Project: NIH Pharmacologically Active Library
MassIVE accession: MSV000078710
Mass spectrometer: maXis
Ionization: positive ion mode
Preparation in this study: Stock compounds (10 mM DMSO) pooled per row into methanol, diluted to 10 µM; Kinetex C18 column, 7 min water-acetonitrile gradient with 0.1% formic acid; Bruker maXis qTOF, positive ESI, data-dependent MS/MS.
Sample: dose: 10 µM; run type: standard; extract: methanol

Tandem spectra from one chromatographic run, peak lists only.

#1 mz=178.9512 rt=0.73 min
over 50% at m/z 101.003.
10 to 50% at m/z 71.918	103.001	108.992	122.954	161.052	175.067.
up to 10% at m/z 161.143.

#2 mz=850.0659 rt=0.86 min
over 50% at m/z 808.004.
10 to 50% at m/z 125.989	136.075	378.872	515.766	533.885	543.953	545.941	567.689	639.729	655.945	725.647	735.643	810.017.

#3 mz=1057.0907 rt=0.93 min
over 50% at m/z 136.072	944.000.
10 to 50% at m/z 134.979	395.195	447.803	480.851	555.737	601.736	725.685	748.923	774.315	942.000	944.953	945.011.

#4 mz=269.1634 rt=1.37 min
over 50% at m/z 122.035	137.106	156.099	179.103	180.109	181.096	205.934	249.235.
10 to 50% at m/z 204.170.

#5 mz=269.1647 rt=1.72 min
over 50% at m/z 113.033	198.001	207.123	225.126	269.162.
10 to 50% at m/z 111.094	136.978	155.978	164.090.

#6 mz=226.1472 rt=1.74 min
over 50% at m/z 107.051	152.071.
10 to 50% at m/z 97.071	98.961	108.055	110.039	111.038	116.047	117.954	123.044	124.049	135.047	139.961	158.980.

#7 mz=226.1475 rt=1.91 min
over 50% at m/z 107.048	125.059	152.070.
10 to 50% at m/z 52.898	56.971	106.066	108.054	110.035	117.059	124.055	124.077	134.055	135.045	136.931.

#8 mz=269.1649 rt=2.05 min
over 50% at m/z 157.062	215.894	248.969	269.163.
10 to 50% at m/z 94.983	114.031	121.043	139.084	164.077	174.996	206.009	207.131	208.119	224.133.

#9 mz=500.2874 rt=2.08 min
over 50% at m/z 378.220	409.242.
10 to 50% at m/z 236.832	294.175	304.908	308.834	334.192	348.217	359.289	380.214	410.216	410.256	411.850	468.251.

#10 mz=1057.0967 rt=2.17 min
over 50% at m/z 943.977.
10 to 50% at m/z 74.035	91.126	107.873	107.976	136.074	140.065	287.978	567.760	761.310	855.525	889.967	926.790	944.982.

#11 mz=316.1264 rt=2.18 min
over 50% at m/z 112.046	260.052	262.052	291.896.
10 to 50% at m/z 114.006	123.073	123.088	135.079	141.023	154.938	166.072	188.074	316.125.

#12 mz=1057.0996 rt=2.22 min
over 50% at m/z 136.073	944.001.
10 to 50% at m/z 137.069	530.758	621.929	647.693	721.697	742.727	822.260	859.745	921.992	944.323	945.010	945.981.

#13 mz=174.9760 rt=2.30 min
over 50% at m/z 138.960	156.961.
10 to 50% at m/z 134.938	156.983	157.163.

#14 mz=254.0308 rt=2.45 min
over 50% at m/z 120.956	170.920	186.000	217.937	234.945.
10 to 50% at m/z 141.844	156.969	175.976	177.164	191.023	211.122	216.935	236.908	236.951.

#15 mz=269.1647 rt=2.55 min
over 50% at m/z 111.090	225.133.
10 to 50% at m/z 84.040	90.101	96.082	113.102	120.947	131.079	138.100	144.931	181.110	207.124	225.175	226.149.

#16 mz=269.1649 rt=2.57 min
over 50% at m/z 111.094	157.061	207.125	225.133.
10 to 50% at m/z 76.084	112.081	122.066	131.002	138.097	142.058	174.015	179.095	181.111	251.155.

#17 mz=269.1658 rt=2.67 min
over 50% at m/z 111.092	207.125	225.134.
10 to 50% at m/z 113.033	113.107	116.068	131.082	139.062	157.062	164.078	195.128	208.128	251.150.
up to 10% at m/z 180.112.

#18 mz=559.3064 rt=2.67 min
over 50% at m/z 291.144.
10 to 50% at m/z 292.153	293.150.
up to 10% at m/z 81.108	166.092	183.153	200.059	204.108	226.161	237.028	248.153	284.923	346.788	378.864.

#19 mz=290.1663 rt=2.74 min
over 50% at m/z 231.086.
10 to 50% at m/z 165.008	175.104	191.069	203.099	205.067	221.103	229.072	232.096	234.120	247.118	257.047	274.129	290.163.

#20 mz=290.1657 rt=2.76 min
over 50% at m/z 205.069	231.086	247.120.
10 to 50% at m/z 86.999	92.951	146.061	147.035	172.023	178.084	203.092	217.064	221.102	232.096	245.106.

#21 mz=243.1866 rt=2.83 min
over 50% at m/z 102.092.
10 to 50% at m/z 103.095	123.116	128.107	167.071	168.079.
up to 10% at m/z 51.964	93.078	95.096	101.031	117.058	178.954	185.173	197.109.

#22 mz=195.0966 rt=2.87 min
over 50% at m/z 136.015.
10 to 50% at m/z 104.044	110.031	120.953	134.975	138.993	152.021	156.968	158.018	164.046	165.067	168.075	176.931	179.999.

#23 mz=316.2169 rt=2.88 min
over 50% at m/z 116.108.
10 to 50% at m/z 95.088	99.046	105.035	115.043	116.068	123.119	139.905	159.064	192.078	216.123	261.065	262.062	313.940.

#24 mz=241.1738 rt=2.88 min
over 50% at m/z 196.108.
10 to 50% at m/z 116.938	117.056	118.064	119.065	133.973	136.922	167.070	168.049	168.080	169.083	194.098	197.110	232.090.

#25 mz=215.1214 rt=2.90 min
over 50% at m/z 182.083	195.092	197.107.
10 to 50% at m/z 116.050	180.082	181.076	183.088	194.094	198.113.
up to 10% at m/z 86.085	117.844	141.958	145.070	199.116.

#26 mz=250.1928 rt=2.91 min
over 50% at m/z 102.090	116.109.
10 to 50% at m/z 95.084	110.096	117.119	123.114	123.146	124.120	128.115	141.132	142.122	198.932	202.114	216.934.

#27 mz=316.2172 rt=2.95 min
over 50% at m/z 102.091.
10 to 50% at m/z 49.934	61.972	96.082	97.995	115.044	121.104	123.116	135.120	154.018	159.063	184.179	246.132	260.075.

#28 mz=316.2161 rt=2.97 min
over 50% at m/z 102.092.
10 to 50% at m/z 95.099	105.041	105.069	119.085	123.119	124.117	134.977	148.084	154.025	184.170	200.952	246.122	296.912.

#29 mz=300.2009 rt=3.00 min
over 50% at m/z 91.054	105.069.
10 to 50% at m/z 95.047	111.096	115.038	129.023	133.063	150.092	158.100	160.121	166.156	183.013	184.167	282.188.

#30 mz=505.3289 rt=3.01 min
over 50% at m/z 505.323.
10 to 50% at m/z 189.990	231.130	240.871	248.925	291.978	318.204	323.055	330.198	384.452	385.252	409.233	417.907	420.894.

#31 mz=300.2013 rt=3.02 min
over 50% at m/z 123.118	143.093	150.089	202.106.
10 to 50% at m/z 91.054	92.911	102.091	105.071	126.055	133.065	144.091	145.052	216.123	245.145.

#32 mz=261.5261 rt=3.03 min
over 50% at m/z 116.106.
10 to 50% at m/z 101.021	102.087	123.120	126.052	145.055	185.014	188.146	198.189	200.065	202.106	203.111	234.952	245.140.

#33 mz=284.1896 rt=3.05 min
over 50% at m/z 145.050	202.108.
10 to 50% at m/z 66.913	99.044	101.020	102.091	120.860	123.118	143.095	144.904	154.067	170.918	203.116	228.122.

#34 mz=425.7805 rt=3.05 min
over 50% at m/z 202.109.
10 to 50% at m/z 102.093	123.120	166.157	169.102	203.108	225.040	225.919	227.139	228.123	243.150	245.154	271.168	284.183.

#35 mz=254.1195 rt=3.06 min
over 50% at m/z 102.090	104.047	142.050	168.923	170.076	177.135	212.092	237.085.
10 to 50% at m/z 168.047	185.082	201.919	217.867	224.948	237.010.

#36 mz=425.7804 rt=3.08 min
over 50% at m/z 202.105.
10 to 50% at m/z 61.939	108.100	162.972	184.129	197.145	237.120	245.159	253.153	285.177	297.691	323.226	384.741	385.256.

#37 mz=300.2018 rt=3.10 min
over 50% at m/z 99.046	123.117	133.066	145.051	150.091	159.062	202.106.
10 to 50% at m/z 102.093	103.053	105.070	115.062	146.950	216.126	282.182.

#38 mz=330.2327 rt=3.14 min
over 50% at m/z 116.108	123.116.
10 to 50% at m/z 94.067	95.085	115.038	133.110	142.121	168.075	169.990	174.073	174.898	219.043	281.089	313.049.

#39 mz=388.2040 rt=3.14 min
over 50% at m/z 231.085	247.115	290.160.
10 to 50% at m/z 139.872	161.821	184.129	193.141	214.251	233.104	243.941	245.096	255.082	284.691	364.913.

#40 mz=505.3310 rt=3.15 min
over 50% at m/z 102.092	242.926	246.122	255.092	256.952	302.160	362.359	373.199	378.953	380.400	385.251	387.223	419.813	429.306.

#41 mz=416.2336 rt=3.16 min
over 50% at m/z 123.118	145.047	202.106.
10 to 50% at m/z 81.955	96.084	99.046	102.090	115.038	124.120	146.066	216.120	219.085	242.126	331.215.

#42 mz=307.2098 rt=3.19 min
over 50% at m/z 116.106	123.117	145.049	202.106.
10 to 50% at m/z 56.038	99.045	102.090	107.050	115.038	117.110	124.118	131.125	147.084	159.066.

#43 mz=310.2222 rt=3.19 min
over 50% at m/z 102.096	105.070	107.052	115.054	123.118	147.082	180.095	202.106	212.074	217.136.
10 to 50% at m/z 119.087	145.045	160.068	183.930.

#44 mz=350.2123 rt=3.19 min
over 50% at m/z 143.092	202.108	203.109.
10 to 50% at m/z 102.032	115.060	123.117	143.122	144.100	145.045	166.066	176.101	216.123	223.166	304.363.

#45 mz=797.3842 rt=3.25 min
over 50% at m/z 410.181.
10 to 50% at m/z 411.180	412.181.
up to 10% at m/z 161.019	202.179	208.927	259.065	326.829	373.938	388.204	409.185	582.198	688.719	728.014.

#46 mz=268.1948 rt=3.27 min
over 50% at m/z 103.056	107.050	116.107	129.071	131.086	133.063	144.057	159.080	191.111.
10 to 50% at m/z 105.070	150.079	168.083	176.111	247.116.

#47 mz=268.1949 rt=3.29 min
over 50% at m/z 103.054	104.059	121.041	133.066.
10 to 50% at m/z 62.919	88.896	120.051	121.068	144.052	147.090	148.074	148.098	154.099	194.122.

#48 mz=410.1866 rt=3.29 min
over 50% at m/z 123.079	213.154	221.928	235.926	240.148	253.068	283.145	295.874	304.943	334.826	341.229	342.886	359.245	396.149.

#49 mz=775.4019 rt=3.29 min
over 50% at m/z 388.200.
10 to 50% at m/z 178.880	290.150	333.868	354.128	389.200	390.198	694.025.
up to 10% at m/z 248.125	284.205	316.131	387.843	580.959	684.739.

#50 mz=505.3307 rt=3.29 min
over 50% at m/z 102.858	246.216	290.158	385.239	429.270	430.289.
10 to 50% at m/z 221.178	304.123	326.185	337.206	348.224	387.224	388.239	401.236.

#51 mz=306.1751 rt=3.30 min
over 50% at m/z 124.112.
10 to 50% at m/z 74.011	91.056	93.072	94.065	95.084	125.112	165.055.
up to 10% at m/z 128.107	145.052	147.086	166.058	167.050	276.997.

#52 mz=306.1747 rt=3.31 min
over 50% at m/z 124.112.
10 to 50% at m/z 91.053	95.086	120.057	122.034	122.094	145.051	165.052	166.062	216.124	291.148.
up to 10% at m/z 51.932	94.069	97.930.

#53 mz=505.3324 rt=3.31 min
over 50% at m/z 505.329.
10 to 50% at m/z 114.055	290.948	294.356	302.183	316.187	317.181	339.038	365.320	385.240	399.225	428.194	429.260	460.290.

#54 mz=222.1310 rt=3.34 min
over 50% at m/z 205.098.
10 to 50% at m/z 101.950	103.051	127.061	128.062	142.069	151.058	178.076	190.079	193.091	202.077	203.084	204.093	206.104.

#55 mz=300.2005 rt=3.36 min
over 50% at m/z 105.071	150.091	202.110.
10 to 50% at m/z 88.096	91.055	107.031	107.049	115.054	133.063	135.066	136.045	151.094	205.094	220.019.

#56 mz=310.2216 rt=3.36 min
over 50% at m/z 147.081.
10 to 50% at m/z 91.053	105.071	119.085	123.121	132.056	147.003	148.083	152.065	165.108	212.056	237.058	263.033.
up to 10% at m/z 120.055.

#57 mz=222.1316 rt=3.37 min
over 50% at m/z 205.101.
10 to 50% at m/z 165.072	178.076	189.069	190.076	203.084	204.091	206.103.
up to 10% at m/z 94.019	126.045	136.849	155.059	176.070	179.085.

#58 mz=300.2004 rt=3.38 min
over 50% at m/z 133.065	150.093	205.097.
10 to 50% at m/z 92.055	104.998	105.071	106.073	118.088	123.117	131.933	156.964	202.098	222.129	278.934.

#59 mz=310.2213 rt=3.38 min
over 50% at m/z 147.080.
10 to 50% at m/z 84.014	105.069	107.048	119.086	127.055	146.071	148.081	164.137	177.058	197.002	197.083	212.056	267.077.

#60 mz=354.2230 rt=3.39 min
over 50% at m/z 194.096	222.093	237.137.
10 to 50% at m/z 181.070	181.088	195.100	202.109	204.091	205.088	206.095	207.072	221.083	221.106	223.106.

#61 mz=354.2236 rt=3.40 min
over 50% at m/z 194.096	222.090	237.136.
10 to 50% at m/z 159.070	181.089	195.101	196.111	206.095	207.070	208.076	211.119	221.080	221.108	311.179.

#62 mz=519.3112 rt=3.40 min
over 50% at m/z 204.096	247.100	248.132	301.170	343.172	371.226	399.218	420.233	439.246	443.242	449.253	457.270	475.285	501.299.

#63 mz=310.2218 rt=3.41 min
over 50% at m/z 147.080.
10 to 50% at m/z 91.053	98.056	107.051	119.084	128.062	129.071	132.057	164.143	176.904	179.073	180.079	199.049	226.973.

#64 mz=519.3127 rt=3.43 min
over 50% at m/z 165.897	246.922	330.212	344.191	351.153	365.183	368.415	370.190	376.875	377.204	420.922	422.250	485.294	502.281.

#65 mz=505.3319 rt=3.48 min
over 50% at m/z 505.325.
10 to 50% at m/z 385.244	399.251	429.271	430.270.
up to 10% at m/z 102.960	152.874	304.172	346.207	348.215	349.220	386.249	422.255	487.318.

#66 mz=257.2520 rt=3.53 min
over 50% at m/z 114.106	147.077	181.098	185.121	213.127	230.936.
10 to 50% at m/z 105.072	171.077	172.809	186.093	189.894	215.139	216.943	241.170.

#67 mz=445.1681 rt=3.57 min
over 50% at m/z 267.059	428.122.
10 to 50% at m/z 128.073	188.075	194.202	201.054	230.120	248.918	291.063	319.110	335.098	367.087	410.120	429.135.

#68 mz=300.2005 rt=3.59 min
over 50% at m/z 105.070	133.064	150.092.
10 to 50% at m/z 91.055	106.073	107.048	131.049	134.065	135.072	151.096.
up to 10% at m/z 78.005	103.055	148.094	200.865.

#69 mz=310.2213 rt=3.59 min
over 50% at m/z 147.079.
10 to 50% at m/z 103.052	105.070	107.051	119.086	132.055	148.086	164.145	180.082	212.051.
up to 10% at m/z 108.058	117.071	199.043	236.049.

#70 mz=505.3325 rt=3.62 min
over 50% at m/z 385.247	386.249	429.272.
10 to 50% at m/z 346.198	348.211	361.202	373.210	399.270	419.228	422.253	430.274	431.269	461.295	487.314.

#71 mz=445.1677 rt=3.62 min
over 50% at m/z 428.131.
10 to 50% at m/z 98.061	154.051	155.048	175.072	201.052	210.075	241.083	249.097	267.061	269.081	321.074	410.119	429.138.

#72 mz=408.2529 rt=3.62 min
over 50% at m/z 112.110	137.124	209.202	261.965	307.084.
10 to 50% at m/z 133.090	150.062	161.001	188.156	250.072	250.129	269.074	309.136	323.219.

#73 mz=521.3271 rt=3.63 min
over 50% at m/z 427.251	503.303	504.316.
10 to 50% at m/z 269.855	294.018	311.203	330.155	331.204	355.181	413.245	428.263	451.483	457.244	466.822.

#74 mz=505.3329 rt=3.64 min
over 50% at m/z 385.243	429.273	430.274.
10 to 50% at m/z 302.174	303.170	304.180	346.195	386.250	399.261	415.251	417.233	431.278	443.284	487.311.

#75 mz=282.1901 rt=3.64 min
over 50% at m/z 133.065	150.090.
10 to 50% at m/z 90.903	91.052	96.993	100.963	105.071	135.073	145.050	158.100	198.118	201.966	204.093	210.934.

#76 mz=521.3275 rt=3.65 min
over 50% at m/z 503.309.
10 to 50% at m/z 149.952	150.963	157.998	184.986	371.893	401.240	421.245	427.256	437.123	459.295	490.236	504.311	518.323.

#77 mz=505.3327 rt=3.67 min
over 50% at m/z 385.244	429.267	487.308.
10 to 50% at m/z 289.166	317.172	343.190	346.200	373.211	386.249	399.258	404.238	420.232	430.276	443.289.

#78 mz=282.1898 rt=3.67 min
over 50% at m/z 150.092.
10 to 50% at m/z 74.996	91.055	105.071	106.020	123.121	133.067	135.072	151.095	152.095	163.993	184.119	198.133	210.954.

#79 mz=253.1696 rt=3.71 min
over 50% at m/z 135.068	141.068	157.079	160.066	163.101	174.078	187.074	188.066	189.090	191.133	200.093	203.107	231.113	232.099.

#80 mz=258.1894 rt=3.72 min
over 50% at m/z 171.081	213.126.
10 to 50% at m/z 101.949	121.069	147.082	148.086	156.077	157.983	198.104	200.930	212.922	216.137	231.953	256.202.

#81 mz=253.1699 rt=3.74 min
over 50% at m/z 108.084	135.067	163.094	214.100.
10 to 50% at m/z 107.045	122.061	128.071	141.070	148.089	151.031	161.084	170.089	171.097	237.089.

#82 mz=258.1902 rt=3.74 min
over 50% at m/z 103.102	213.125.
10 to 50% at m/z 59.037	128.058	154.015	158.075	159.084	169.106	181.122	215.135	216.143	217.145	227.087	229.167.

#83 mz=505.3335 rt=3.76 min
over 50% at m/z 429.272.
10 to 50% at m/z 346.196	385.244	386.249	417.234	430.277	443.287	487.310.
up to 10% at m/z 348.213	399.263	404.239	420.238	422.248	460.288.

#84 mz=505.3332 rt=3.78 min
over 50% at m/z 385.246	429.271.
10 to 50% at m/z 346.197	348.215	360.215	386.246	399.259	417.237	422.249	430.274	443.285	460.289	461.295	487.314.

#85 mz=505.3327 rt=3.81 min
over 50% at m/z 385.246	429.273.
10 to 50% at m/z 114.055	302.172	346.200	348.211	360.211	386.245	399.263	422.251	430.276	443.286	461.294	487.315.

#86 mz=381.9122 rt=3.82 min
over 50% at m/z 139.990	215.976	247.963	316.910.
10 to 50% at m/z 111.970	113.969	183.964	185.960	203.951	204.977	218.933	219.937	247.931	249.962.

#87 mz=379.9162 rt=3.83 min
over 50% at m/z 139.990	247.965.
10 to 50% at m/z 111.973	113.973	125.002	127.004	141.989	155.984	183.972	203.951	215.973	218.937	263.947	314.917.

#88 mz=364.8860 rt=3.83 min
over 50% at m/z 247.966.
10 to 50% at m/z 72.092	102.100	133.035	139.989	165.001	203.951	215.976	217.973	233.974	243.100	249.966	269.996	351.112.

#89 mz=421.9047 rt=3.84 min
over 50% at m/z 139.989	215.972	314.923	364.874.
10 to 50% at m/z 111.975	112.112	113.967	203.108	237.066	249.963	250.970	316.915	329.204	366.897.

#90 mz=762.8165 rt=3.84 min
over 50% at m/z 204.982	220.932	220.979	222.982	265.949	268.947	286.953.
10 to 50% at m/z 183.963	218.934	221.934	362.877	364.876	364.884	381.910.

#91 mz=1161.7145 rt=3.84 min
over 50% at m/z 401.890	403.883.
10 to 50% at m/z 239.084	402.899	405.877	408.888	409.883	417.861	419.901	421.905	553.426	598.351	599.380	601.319.
